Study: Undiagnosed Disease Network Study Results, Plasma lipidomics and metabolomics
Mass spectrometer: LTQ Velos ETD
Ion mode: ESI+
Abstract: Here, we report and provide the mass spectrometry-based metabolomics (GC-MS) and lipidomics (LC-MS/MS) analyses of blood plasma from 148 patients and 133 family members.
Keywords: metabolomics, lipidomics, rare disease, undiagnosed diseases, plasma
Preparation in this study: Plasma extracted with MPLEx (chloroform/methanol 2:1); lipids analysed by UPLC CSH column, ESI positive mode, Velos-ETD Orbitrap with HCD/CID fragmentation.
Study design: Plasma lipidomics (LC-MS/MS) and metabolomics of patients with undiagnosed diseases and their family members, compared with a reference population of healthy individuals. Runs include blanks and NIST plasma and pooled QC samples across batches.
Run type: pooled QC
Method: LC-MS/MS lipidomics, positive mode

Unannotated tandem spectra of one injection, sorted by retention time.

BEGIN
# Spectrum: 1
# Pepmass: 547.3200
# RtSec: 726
m/e  relative abundance
417.2523  20
459.3395  11
487.3656  17
489.3930  17
503.3296  10
511.4061  10
512.2706  8
528.5912  24
529.4890  100
530.4024  42
END

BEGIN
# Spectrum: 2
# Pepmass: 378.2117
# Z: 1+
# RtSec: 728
m/e  relative abundance
97.0808  36
99.0374  51
113.1026  37
115.1473  38
141.1700  32
157.1104  33
248.1414  32
343.0986  27
360.2881  100
361.2144  82
END

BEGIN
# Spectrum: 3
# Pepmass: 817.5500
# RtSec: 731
m/e  relative abundance
219.1666  7
576.2394  65
630.8384  2
632.2870  100
688.2672  25
END

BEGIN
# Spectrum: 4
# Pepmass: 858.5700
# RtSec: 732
m/e  relative abundance
586.5609  30
638.0752  27
640.2991  26
728.4946  66
793.3822  41
798.6812  39
814.0825  34
827.7249  36
840.6362  100
841.7421  81
END

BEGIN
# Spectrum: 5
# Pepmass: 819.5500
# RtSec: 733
m/e  relative abundance
219.1447  7
220.1680  5
576.3775  14
577.3370  50
578.2935  57
632.4849  17
633.4367  62
634.3697  100
689.4877  16
690.4395  32
END

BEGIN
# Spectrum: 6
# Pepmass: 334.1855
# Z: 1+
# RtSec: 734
m/e  relative abundance
97.0723  28
99.0605  24
101.1223  33
112.9589  22
157.0853  19
167.1063  22
171.1030  29
299.2393  17
316.1588  78
317.1277  100
END

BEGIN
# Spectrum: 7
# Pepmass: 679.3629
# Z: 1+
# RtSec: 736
m/e  relative abundance
347.2272  14
435.2701  20
549.3253  29
565.4352  15
591.4084  12
619.3539  35
621.4144  34
623.4644  16
661.5573  100
662.5422  71
END

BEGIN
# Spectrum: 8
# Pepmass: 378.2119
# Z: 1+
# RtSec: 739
m/e  relative abundance
97.1289  48
99.0851  65
111.1460  25
113.1365  36
115.0489  49
141.1446  33
157.0751  40
248.1898  36
360.3045  100
361.1678  88
END

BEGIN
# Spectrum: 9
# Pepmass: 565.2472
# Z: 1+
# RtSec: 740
m/e  relative abundance
104.1068  100
105.1100  4
124.9998  4
184.0733  23
223.0519  3
271.2059  3
279.1140  3
453.1234  3
509.1861  5
565.2429  4
END

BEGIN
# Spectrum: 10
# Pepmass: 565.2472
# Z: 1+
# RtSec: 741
m/e  relative abundance
241.2590  5
271.2039  9
279.0977  7
335.2187  19
453.2272  7
507.1745  5
509.2190  100
546.6087  6
547.4223  27
548.4706  11
END

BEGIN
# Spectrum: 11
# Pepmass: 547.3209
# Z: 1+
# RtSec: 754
m/e  relative abundance
417.2216  23
459.3138  12
487.3421  19
489.2718  12
503.1932  8
511.3996  13
512.2651  10
528.6446  31
529.4822  100
530.3735  34
END

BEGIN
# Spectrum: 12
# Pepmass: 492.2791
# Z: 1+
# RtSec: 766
m/e  relative abundance
113.0592  10
157.1023  11
362.2489  25
432.3206  24
446.5364  8
457.2525  22
473.3981  36
474.4072  100
475.3004  52
483.5195  14
END

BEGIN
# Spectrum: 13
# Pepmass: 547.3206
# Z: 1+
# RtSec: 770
m/e  relative abundance
417.2660  23
459.3282  9
487.2457  21
489.0855  17
503.1389  11
511.4414  14
512.2861  10
528.5300  29
529.4302  100
530.3707  44
END

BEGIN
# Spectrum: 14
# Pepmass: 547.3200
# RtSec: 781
m/e  relative abundance
417.1628  18
459.1634  8
487.3336  16
489.3946  10
511.4244  11
512.3172  9
528.5244  26
529.4326  100
530.3662  30
538.3635  7
END

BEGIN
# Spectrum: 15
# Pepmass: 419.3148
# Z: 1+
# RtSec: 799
m/e  relative abundance
127.0971  78
141.1569  9
149.0866  8
275.0926  100
289.1732  7
293.1192  35
363.2260  9
383.3467  9
401.3314  37
402.3599  14
END

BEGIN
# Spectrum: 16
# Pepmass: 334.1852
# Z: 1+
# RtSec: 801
m/e  relative abundance
101.1365  31
113.1055  18
115.1446  17
157.0729  15
169.1033  20
171.2170  29
274.1259  18
299.2242  18
316.2365  82
317.2009  100
END

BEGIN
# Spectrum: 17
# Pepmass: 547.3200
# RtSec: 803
m/e  relative abundance
417.2232  32
459.4007  14
487.2929  21
489.2692  14
501.4272  10
503.4436  8
511.4705  20
528.6866  23
529.4683  100
530.4085  61
END

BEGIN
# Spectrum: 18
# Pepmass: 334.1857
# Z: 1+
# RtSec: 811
m/e  relative abundance
97.0697  30
99.0610  19
101.1240  24
115.0552  19
169.1914  27
171.0431  27
215.0809  24
299.2532  21
316.2791  72
317.1364  100
END

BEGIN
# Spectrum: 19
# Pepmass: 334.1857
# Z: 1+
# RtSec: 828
m/e  relative abundance
97.0646  100
99.0441  59
101.0594  51
113.0596  56
123.0804  31
125.0593  32
131.0700  31
169.0860  40
215.1275  72
316.1937  38
END

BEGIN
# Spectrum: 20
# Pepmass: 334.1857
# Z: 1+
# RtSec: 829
m/e  relative abundance
99.1314  20
109.0526  21
113.0761  21
115.1257  21
149.1430  17
157.0794  18
171.1370  31
299.1024  21
316.2455  77
317.2160  100
END

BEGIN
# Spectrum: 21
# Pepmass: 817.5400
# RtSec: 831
m/e  relative abundance
184.1149  5
282.9815  100
535.4644  27
557.5547  33
659.2527  4
687.5131  16
729.4418  7
757.5274  9
799.5481  17
800.6047  12
END

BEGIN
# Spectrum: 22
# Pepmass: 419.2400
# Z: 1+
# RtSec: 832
m/e  relative abundance
127.0862  63
149.0275  13
261.2642  8
275.1235  100
289.0998  8
293.1977  27
361.1064  7
363.2052  9
401.3735  43
402.2999  14
END

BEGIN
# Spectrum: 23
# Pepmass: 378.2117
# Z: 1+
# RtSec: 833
m/e  relative abundance
99.0626  47
111.1255  27
113.0596  28
115.0438  52
123.0781  32
141.0432  25
157.1192  45
248.1662  28
360.3058  100
361.1888  72
END

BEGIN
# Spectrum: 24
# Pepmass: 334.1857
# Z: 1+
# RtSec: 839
m/e  relative abundance
101.1184  34
111.1203  18
113.1047  19
115.0737  19
123.0617  18
169.2137  19
171.2072  29
299.2540  26
316.2700  55
317.1513  100
END

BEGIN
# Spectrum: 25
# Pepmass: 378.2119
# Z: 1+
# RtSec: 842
m/e  relative abundance
97.0899  39
99.0991  48
101.1382  26
113.1554  38
115.1323  37
141.1221  28
157.1099  46
248.1282  28
360.2453  100
361.1897  100
END

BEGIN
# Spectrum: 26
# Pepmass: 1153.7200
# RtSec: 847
m/e  relative abundance
464.2480  52
807.5609  50
819.6845  48
853.6232  46
915.9366  54
995.7361  42
1002.9893  59
1123.7238  62
1134.2872  45
1135.8462  100
END

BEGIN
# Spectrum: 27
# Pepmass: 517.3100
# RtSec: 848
m/e  relative abundance
385.1385  13
387.2119  20
429.2486  15
457.1858  27
459.2247  19
471.4060  11
481.4128  11
482.2323  11
499.4368  100
500.3210  36
END

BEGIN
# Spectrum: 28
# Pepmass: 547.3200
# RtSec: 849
m/e  relative abundance
262.3058  10
417.3124  18
459.3009  15
487.3025  20
489.3550  13
503.4713  10
512.4278  10
528.6521  29
529.4973  100
530.4136  51
END

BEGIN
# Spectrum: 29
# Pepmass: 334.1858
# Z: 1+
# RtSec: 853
m/e  relative abundance
97.0869  38
99.1034  22
101.1197  35
113.0891  26
115.0407  31
169.1739  25
171.1296  27
299.2056  31
316.2642  88
317.1382  100
END

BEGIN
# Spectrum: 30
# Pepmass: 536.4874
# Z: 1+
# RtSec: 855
m/e  relative abundance
133.0751  5
177.0902  2
221.1385  2
239.1585  41
273.2974  4
379.3024  100
476.3787  2
503.1383  3
518.3512  9
519.4196  48
END

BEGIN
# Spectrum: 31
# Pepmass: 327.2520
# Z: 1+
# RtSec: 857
m/e  relative abundance
57.0102  4
109.1164  12
127.1069  100
133.1572  3
197.1196  2
250.9998  8
253.2535  3
267.1135  6
281.1863  3
309.2114  11
END

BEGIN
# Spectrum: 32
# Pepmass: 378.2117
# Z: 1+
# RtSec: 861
m/e  relative abundance
99.1074  48
101.0427  27
111.1159  29
113.1223  29
115.0844  45
157.1432  43
248.1478  38
318.2559  27
360.0756  100
361.1817  90
END

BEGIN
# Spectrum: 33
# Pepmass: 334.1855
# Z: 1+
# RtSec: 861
m/e  relative abundance
97.0551  29
99.0522  21
109.0171  22
113.0617  20
167.1084  19
169.1595  21
171.1615  22
274.1275  24
316.2559  74
317.2791  100
END

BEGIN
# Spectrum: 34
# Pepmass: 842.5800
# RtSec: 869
m/e  relative abundance
296.2135  44
569.0724  55
639.7051  40
698.4228  53
766.6675  38
782.6512  100
789.4008  43
806.8182  51
812.9449  41
824.9003  40
END

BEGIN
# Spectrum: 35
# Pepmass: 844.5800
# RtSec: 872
m/e  relative abundance
714.3465  62
724.5034  29
756.4339  38
784.4268  43
785.5582  35
786.6105  50
800.5112  29
809.5982  30
826.6180  100
827.6666  55
END

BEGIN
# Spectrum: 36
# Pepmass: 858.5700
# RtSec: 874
m/e  relative abundance
422.1631  28
598.4925  30
640.3127  100
728.3934  36
798.1747  65
799.2919  42
800.3895  33
813.9409  29
840.4962  83
841.5941  75
END

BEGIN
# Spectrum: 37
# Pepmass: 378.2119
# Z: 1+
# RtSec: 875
m/e  relative abundance
101.0415  29
111.1446  24
113.0449  37
115.0580  39
123.1426  26
157.0547  25
248.1628  37
318.2355  28
360.3006  100
361.2703  63
END

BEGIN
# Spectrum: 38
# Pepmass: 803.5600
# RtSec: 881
m/e  relative abundance
219.1115  100
220.1407  83
221.1157  19
673.3551  6
730.4335  15
743.5332  6
784.8073  8
785.9100  37
786.5740  55
803.5718  16
END

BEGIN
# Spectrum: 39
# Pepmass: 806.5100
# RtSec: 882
m/e  relative abundance
241.2125  6
370.1833  40
371.2580  6
507.3173  3
588.3835  100
589.4302  16
676.6026  3
747.6870  4
788.6715  6
789.6657  5
END

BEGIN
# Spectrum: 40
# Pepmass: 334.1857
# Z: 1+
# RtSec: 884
m/e  relative abundance
97.0855  22
113.0863  20
115.0711  23
131.1499  16
169.1843  24
171.2106  20
215.1975  14
299.2558  14
316.2317  57
317.1885  100
END

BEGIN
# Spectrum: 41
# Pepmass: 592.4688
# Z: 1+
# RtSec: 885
m/e  relative abundance
462.2744  6
532.2582  10
534.3821  6
557.2316  12
573.5043  8
574.4683  22
575.3298  27
580.7549  5
583.8599  7
592.4750  100
END

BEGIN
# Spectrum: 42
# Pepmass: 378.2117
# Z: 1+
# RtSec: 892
m/e  relative abundance
101.0727  24
111.1483  31
113.0677  22
115.1441  30
141.1313  27
157.0665  40
248.2231  40
343.2697  22
360.3123  100
361.2735  60
END

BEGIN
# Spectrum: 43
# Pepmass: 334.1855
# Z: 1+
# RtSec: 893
m/e  relative abundance
99.1124  25
101.1258  32
109.0900  18
169.1323  19
171.1934  31
215.1378  26
274.2328  21
299.1559  23
316.2552  81
317.1462  100
END

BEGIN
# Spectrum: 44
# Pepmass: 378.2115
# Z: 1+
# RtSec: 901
m/e  relative abundance
99.0236  51
101.1238  25
111.1126  30
113.1348  29
115.0457  49
142.1074  21
157.1428  54
318.1945  23
360.3174  100
361.2081  63
END

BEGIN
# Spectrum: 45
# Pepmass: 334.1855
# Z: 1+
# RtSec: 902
m/e  relative abundance
97.0785  32
101.1013  28
123.1571  18
149.0760  17
171.1138  30
215.2055  27
274.1006  17
299.1838  22
316.2994  67
317.2664  100
END

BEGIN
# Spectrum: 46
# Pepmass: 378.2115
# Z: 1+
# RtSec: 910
m/e  relative abundance
99.1348  72
112.9405  57
115.0723  66
123.1384  50
141.1699  42
157.0634  46
248.1713  45
318.2188  42
360.3141  100
361.1729  97
END

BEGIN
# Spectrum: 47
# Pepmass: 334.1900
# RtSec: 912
m/e  relative abundance
97.1338  22
113.0596  20
115.0451  20
149.1270  19
157.0841  24
169.0957  25
171.1296  26
215.1319  29
316.2520  44
317.2020  100
END

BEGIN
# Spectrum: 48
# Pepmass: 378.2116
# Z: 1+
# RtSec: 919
m/e  relative abundance
99.1010  68
101.1233  29
113.0708  49
141.0944  37
157.1903  60
248.2854  38
318.0729  31
343.2342  21
360.3056  97
361.3128  100
END

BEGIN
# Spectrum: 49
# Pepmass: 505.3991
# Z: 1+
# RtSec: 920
m/e  relative abundance
281.1544  6
375.1713  7
445.3423  17
447.3521  7
459.4442  6
470.4305  6
487.4718  47
488.3647  20
496.8238  10
505.3920  100
END

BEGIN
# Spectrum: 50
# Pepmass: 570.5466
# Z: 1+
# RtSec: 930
m/e  relative abundance
135.1295  8
149.1618  5
225.2023  48
254.2484  19
271.3345  8
272.3029  100
328.3295  16
496.5315  15
552.4960  7
553.4262  37
END

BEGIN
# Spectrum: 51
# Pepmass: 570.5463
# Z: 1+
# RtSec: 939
m/e  relative abundance
123.1479  6
135.0880  8
207.2606  5
225.2169  47
254.2873  22
271.2794  7
272.3046  100
328.3039  14
496.5180  12
553.4015  20
END

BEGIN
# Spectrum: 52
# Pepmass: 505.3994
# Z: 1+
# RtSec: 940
m/e  relative abundance
375.2516  5
445.1850  10
459.4387  5
461.3988  7
470.3289  6
486.5639  7
487.3968  39
488.3595  13
496.9066  5
505.3953  100
END

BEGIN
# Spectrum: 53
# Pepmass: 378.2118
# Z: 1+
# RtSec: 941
m/e  relative abundance
99.0588  52
113.0649  34
115.0238  42
123.0412  32
141.0916  27
157.0688  31
248.1943  30
318.2575  29
360.3337  100
361.1968  66
END

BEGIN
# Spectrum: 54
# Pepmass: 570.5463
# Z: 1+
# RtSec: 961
m/e  relative abundance
135.0830  1
149.1147  1
225.2128  6
271.2977  1
272.3121  13
328.3320  2
496.5342  2
514.3996  1
553.4423  1
570.5538  100
END

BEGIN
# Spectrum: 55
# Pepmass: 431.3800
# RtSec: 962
m/e  relative abundance
163.1468  14
165.1107  100
166.0921  68
167.0731  45
205.1251  19
206.1286  19
402.3751  31
403.3731  21
412.3686  33
413.3398  36
END

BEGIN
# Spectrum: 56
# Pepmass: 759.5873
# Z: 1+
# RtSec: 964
m/e  relative abundance
123.0416  8
149.0442  7
184.0735  100
185.0770  13
251.1287  7
328.9980  7
341.0196  7
359.0297  7
640.4427  11
700.4739  9
END

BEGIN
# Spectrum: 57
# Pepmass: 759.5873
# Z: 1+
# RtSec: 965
m/e  relative abundance
184.1024  40
503.0722  40
504.1281  61
618.7265  42
629.5350  51
699.5883  87
700.6407  81
701.5590  61
741.5961  100
742.4636  51
END

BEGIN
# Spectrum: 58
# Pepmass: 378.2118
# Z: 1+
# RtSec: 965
m/e  relative abundance
97.0723  36
98.9653  56
113.0338  34
115.0028  43
123.0854  36
157.0460  44
248.1980  37
343.2059  30
360.3271  100
361.1793  82
END

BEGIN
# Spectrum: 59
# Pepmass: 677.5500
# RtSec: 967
m/e  relative abundance
184.0677  100
185.0413  31
186.0608  13
547.3907  1
658.6024  3
659.5944  14
END

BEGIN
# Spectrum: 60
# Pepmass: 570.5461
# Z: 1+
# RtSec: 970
m/e  relative abundance
135.0429  8
149.1340  7
225.1594  49
254.2526  17
271.2907  8
272.3073  100
328.3524  15
496.5420  15
552.3472  8
553.4167  35
END

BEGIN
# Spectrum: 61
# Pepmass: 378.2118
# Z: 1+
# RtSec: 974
m/e  relative abundance
99.0425  55
111.1023  29
113.0931  32
115.0195  54
141.1242  30
157.1564  44
248.2372  30
359.4331  28
360.2666  100
361.2708  92
END

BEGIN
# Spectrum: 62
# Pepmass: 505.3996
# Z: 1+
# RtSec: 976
m/e  relative abundance
405.3348  6
417.2943  6
445.3002  13
447.2859  7
461.4023  6
470.2133  6
486.8035  11
487.4121  44
488.2844  20
505.4042  100
END

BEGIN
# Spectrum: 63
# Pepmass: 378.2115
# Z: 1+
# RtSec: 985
m/e  relative abundance
99.0528  58
111.1085  32
113.0159  40
115.1363  42
123.1059  30
248.1367  36
359.3080  27
360.2838  100
361.2810  67
369.0549  28
END

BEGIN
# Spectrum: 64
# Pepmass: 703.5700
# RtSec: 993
m/e  relative abundance
184.0571  100
185.0766  27
186.0599  11
573.4277  1
645.3940  2
671.4514  2
684.6793  4
685.6165  16
686.6804  2
END

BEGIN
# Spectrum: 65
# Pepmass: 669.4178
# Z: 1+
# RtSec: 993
m/e  relative abundance
123.0417  17
283.2628  22
284.2669  12
311.2935  15
312.2963  15
499.2389  100
500.2436  16
555.3033  59
556.3106  13
611.3646  16
END

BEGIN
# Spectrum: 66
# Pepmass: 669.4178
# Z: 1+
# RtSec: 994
m/e  relative abundance
283.2612  22
311.3307  27
411.2967  11
479.2598  10
481.2827  12
539.3311  22
609.4788  17
611.4409  100
651.3727  29
652.4558  13
END

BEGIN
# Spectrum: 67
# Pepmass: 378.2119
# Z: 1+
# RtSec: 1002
m/e  relative abundance
99.0264  46
101.1366  23
113.1239  37
115.0251  42
171.1229  20
248.1541  27
318.1786  20
359.3372  24
360.2205  100
361.1896  82
END

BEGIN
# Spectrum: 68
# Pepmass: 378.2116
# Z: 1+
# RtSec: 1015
m/e  relative abundance
99.1199  49
111.1423  26
113.1257  28
115.1209  48
123.1192  25
141.1534  33
157.1146  50
248.1550  24
360.3008  100
361.1798  78
END

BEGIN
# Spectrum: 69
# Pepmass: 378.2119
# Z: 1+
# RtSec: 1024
m/e  relative abundance
97.1122  27
99.0394  49
101.0271  25
113.0675  33
115.0925  37
141.1370  28
157.1790  32
343.2085  26
360.2864  100
361.1356  80
END

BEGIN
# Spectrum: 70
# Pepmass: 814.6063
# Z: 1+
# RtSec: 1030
m/e  relative abundance
146.9817  43
184.0732  61
427.2197  4
441.6833  3
513.2380  4
609.4861  21
631.4686  100
673.4155  4
755.4603  14
793.3015  3
END

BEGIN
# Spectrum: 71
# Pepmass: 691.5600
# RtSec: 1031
m/e  relative abundance
124.9997  1
184.0732  100
185.0768  27
186.0775  11
END

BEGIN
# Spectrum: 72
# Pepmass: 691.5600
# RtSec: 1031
m/e  relative abundance
184.0512  100
185.0415  32
186.0305  11
566.6138  2
567.5991  1
592.6138  5
593.5755  6
672.7120  5
673.6407  13
691.5670  6
END

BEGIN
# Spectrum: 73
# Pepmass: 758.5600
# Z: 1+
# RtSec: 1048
m/e  relative abundance
184.0826  100
185.0550  23
186.0585  7
503.3735  1
698.6009  1
699.5835  3
END

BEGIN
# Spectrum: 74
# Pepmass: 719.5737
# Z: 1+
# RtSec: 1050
m/e  relative abundance
184.0677  100
185.0108  2
595.4700  17
701.5726  18
END

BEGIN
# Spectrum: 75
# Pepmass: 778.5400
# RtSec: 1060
m/e  relative abundance
146.9818  50
184.0732  3
441.2374  1
463.2216  3
522.2971  1
573.4871  28
595.4696  100
719.4620  58
778.5350  33
END

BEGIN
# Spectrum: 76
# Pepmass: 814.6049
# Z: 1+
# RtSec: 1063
m/e  relative abundance
502.3502  10
503.3801  4
544.3458  3
629.6076  4
672.8500  5
673.7263  25
674.4673  5
755.6291  7
756.6384  100
779.6929  3
END

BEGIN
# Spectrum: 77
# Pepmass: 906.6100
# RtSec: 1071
m/e  relative abundance
429.1872  29
626.3680  21
776.5605  30
805.7864  34
821.6157  35
846.5170  100
847.6340  55
848.8943  25
888.7994  39
889.7697  61
END

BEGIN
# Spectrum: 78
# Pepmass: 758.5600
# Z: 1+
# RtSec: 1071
m/e  relative abundance
184.0335  100
185.0107  23
186.0505  6
634.5640  1
699.5385  1
END

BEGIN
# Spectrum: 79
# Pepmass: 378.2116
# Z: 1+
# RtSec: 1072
m/e  relative abundance
99.0455  61
101.1334  25
113.1157  41
115.1498  54
141.1227  32
157.1601  31
248.2053  32
318.2315  30
360.2527  100
361.2893  79
END

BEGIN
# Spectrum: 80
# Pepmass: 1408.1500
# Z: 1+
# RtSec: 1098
m/e  relative abundance
685.6537  2
686.6405  3
703.6924  86
704.5764  100
705.5079  21
717.6094  4
718.6213  4
886.7302  56
887.6748  82
888.6166  19
END

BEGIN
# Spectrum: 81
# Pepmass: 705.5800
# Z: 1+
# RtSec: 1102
m/e  relative abundance
124.9997  3
184.0732  100
185.0768  24
186.0775  10
END

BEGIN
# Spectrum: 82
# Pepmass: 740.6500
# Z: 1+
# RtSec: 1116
m/e  relative abundance
184.0832  100
185.0358  22
186.0474  8
599.5424  5
681.4839  2
710.7805  7
721.7540  1
722.6896  13
723.5281  1
END

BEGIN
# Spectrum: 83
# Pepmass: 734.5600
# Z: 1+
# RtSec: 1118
m/e  relative abundance
184.0479  100
185.0174  29
186.0522  11
END

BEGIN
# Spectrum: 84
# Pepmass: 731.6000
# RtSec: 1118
m/e  relative abundance
124.9996  2
184.0732  100
185.0769  27
186.0775  11
END

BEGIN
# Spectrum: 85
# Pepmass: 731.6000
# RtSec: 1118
m/e  relative abundance
184.0402  100
185.0287  23
186.0777  12
682.1129  4
713.5812  13
END

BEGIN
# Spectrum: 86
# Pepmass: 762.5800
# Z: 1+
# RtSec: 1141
m/e  relative abundance
124.9997  4
127.0037  1
184.0733  100
185.0769  43
186.0777  44
187.0811  10
188.0827  2
END

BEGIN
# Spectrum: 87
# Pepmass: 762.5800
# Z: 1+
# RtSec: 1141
m/e  relative abundance
184.0563  100
185.0285  54
186.0619  55
187.0409  14
188.1193  3
498.5494  2
499.4004  1
635.1504  1
END

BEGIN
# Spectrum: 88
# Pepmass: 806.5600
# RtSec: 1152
m/e  relative abundance
146.9818  52
184.0733  6
465.2376  3
467.2525  1
504.3445  1
524.3103  1
601.5186  28
623.5008  100
747.4930  56
806.5670  34
END

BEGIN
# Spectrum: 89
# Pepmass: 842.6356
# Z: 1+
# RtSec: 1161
m/e  relative abundance
108.0452  3
146.9816  41
184.0729  61
278.2195  3
300.2896  4
513.2349  4
585.5288  4
637.5159  17
659.5004  100
783.4947  13
END

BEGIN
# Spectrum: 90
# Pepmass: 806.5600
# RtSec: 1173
m/e  relative abundance
146.9818  43
184.0733  3
491.2535  2
601.5189  25
623.5010  100
747.4932  56
806.5673  32
END

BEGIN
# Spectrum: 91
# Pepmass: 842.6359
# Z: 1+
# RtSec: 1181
m/e  relative abundance
184.1430  14
478.4414  2
550.4216  2
655.4299  1
659.6841  3
701.5427  1
782.4476  5
783.5769  44
784.6577  100
807.6151  2
END

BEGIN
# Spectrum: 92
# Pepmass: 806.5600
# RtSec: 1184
m/e  relative abundance
146.9818  42
184.0732  7
491.2537  2
601.5186  23
623.5008  100
746.4633  1
747.4930  54
806.5669  32
END

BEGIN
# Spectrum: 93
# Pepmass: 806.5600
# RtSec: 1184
m/e  relative abundance
623.5933  16
746.9568  10
747.5833  100
748.5071  2
END

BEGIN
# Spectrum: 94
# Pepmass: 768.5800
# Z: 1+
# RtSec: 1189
m/e  relative abundance
184.0675  100
185.0443  20
186.0609  5
264.3127  1
481.4646  3
526.3808  3
527.3850  6
528.4312  3
587.6324  3
709.5781  5
END

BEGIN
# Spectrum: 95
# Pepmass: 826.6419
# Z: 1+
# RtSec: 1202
m/e  relative abundance
184.0849  20
462.4557  19
464.4517  19
643.5891  15
766.4095  21
767.5464  100
768.6407  76
794.6289  15
796.6581  16
809.7546  18
END

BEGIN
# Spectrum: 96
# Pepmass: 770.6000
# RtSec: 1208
m/e  relative abundance
184.0444  100
185.0559  21
186.0598  5
503.3777  1
END

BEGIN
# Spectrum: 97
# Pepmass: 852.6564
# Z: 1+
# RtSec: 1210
m/e  relative abundance
283.3129  8
478.3894  10
490.3110  12
735.6503  22
792.7540  17
793.6079  100
794.7255  67
816.9245  9
820.6373  9
834.7448  13
END

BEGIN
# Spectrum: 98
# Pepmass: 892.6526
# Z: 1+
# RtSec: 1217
m/e  relative abundance
490.4932  3
554.5350  1
756.7316  2
760.7240  5
761.7166  16
832.8056  4
833.8198  8
834.7098  100
874.8619  3
875.6653  1
END

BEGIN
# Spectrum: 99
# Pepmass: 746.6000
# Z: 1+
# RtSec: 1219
m/e  relative abundance
184.0539  100
185.0760  26
186.0776  8
386.2437  5
463.2471  2
481.2537  3
605.5432  11
623.6036  6
703.5303  70
746.6111  17
END

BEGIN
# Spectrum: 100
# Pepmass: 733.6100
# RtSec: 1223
m/e  relative abundance
124.9994  2
184.0732  100
185.0768  25
186.0775  11
END
